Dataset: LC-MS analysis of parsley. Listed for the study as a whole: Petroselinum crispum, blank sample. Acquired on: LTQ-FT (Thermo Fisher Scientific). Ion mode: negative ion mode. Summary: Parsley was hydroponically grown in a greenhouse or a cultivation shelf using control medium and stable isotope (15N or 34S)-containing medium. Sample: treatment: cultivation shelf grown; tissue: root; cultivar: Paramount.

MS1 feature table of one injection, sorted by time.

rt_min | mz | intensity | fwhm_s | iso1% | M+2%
11.84 | 1021.4752 | 5.0e4 | 11 | 77 | -
11.84 | 875.4059 | 4.2e4 | 11 | 68 | -
11.84 | 1167.5464 | 3.8e4 | 11 | 75 | -
11.84 | 291.1271 | 3.3e4 | 14 | - | -
11.84 | 1094.5112 | 2.9e4 | 11 | 111 | -
11.84 | 474.1965 | 2.8e4 | 12 | - | -
11.84 | 491.1191 | 2.4e4 | 7 | - | -
11.84 | 191.0667 | 2.0e4 | 16 | - | -
11.84 | 924.3955 | 1.9e4 | 11 | 85 | -
11.84 | 851.3589 | 1.7e4 | 10 | 78 | -
11.88 | 802.3716 | 3.7e4 | 9 | 62 | -
11.88 | 948.4406 | 3.6e4 | 11 | 79 | -
11.88 | 1240.5812 | 2.4e4 | 9 | 52 | -
11.88 | 690.9753 | 2.1e4 | 19 | - | -
11.88 | 552.7813 | 1.9e4 | 18 | - | -
11.88 | 997.4297 | 1.7e4 | 14 | 73 | -
11.88 | 1241.0819 | 1.5e4 | 11 | 85 | -
11.91 | 329.0867 | 4.0e4 | 20 | 17 | -
11.91 | 292.1278 | 2.0e4 | 14 | - | -
11.91 | 274.1044 | 1.5e4 | 9 | - | -
11.94 | 346.1382 | 3.6e4 | 9 | - | -
11.94 | 294.1667 | 2.8e4 | 9 | - | -
11.94 | 191.0674 | 1.9e4 | 9 | - | -
11.94 | 338.1568 | 1.7e4 | 8 | - | -
11.94 | 381.1989 | 1.4e4 | 9 | - | -
11.96 | 385.1462 | 7.1e4 | 10 | 11 | -
11.96 | 146.0455 | 2.5e4 | 6 | - | -
11.96 | 614.1757 | 2.4e4 | 17 | - | -
11.96 | 492.2073 | 1.7e4 | 9 | - | -
12.00 | 292.1149 | 6.3e4 | 8 | - | -
12.03 | 386.1301 | 6.2e4 | 12 | - | -
12.03 | 293.0987 | 2.9e4 | 8 | - | -
12.03 | 195.0502 | 1.8e4 | 8 | - | -
12.03 | 494.1757 | 1.4e4 | 6 | - | -
12.03 | 339.1409 | 1.3e4 | 16 | - | -
12.07 | 244.0227 | 2.5e4 | 8 | - | -
12.07 | 269.0514 | 2.3e4 | 10 | - | -
12.07 | 605.2407 | 2.0e4 | 10 | - | -
12.07 | 650.2334 | 1.5e4 | 8 | - | -
12.10 | 227.0769 | 5.8e4 | 6 | - | -
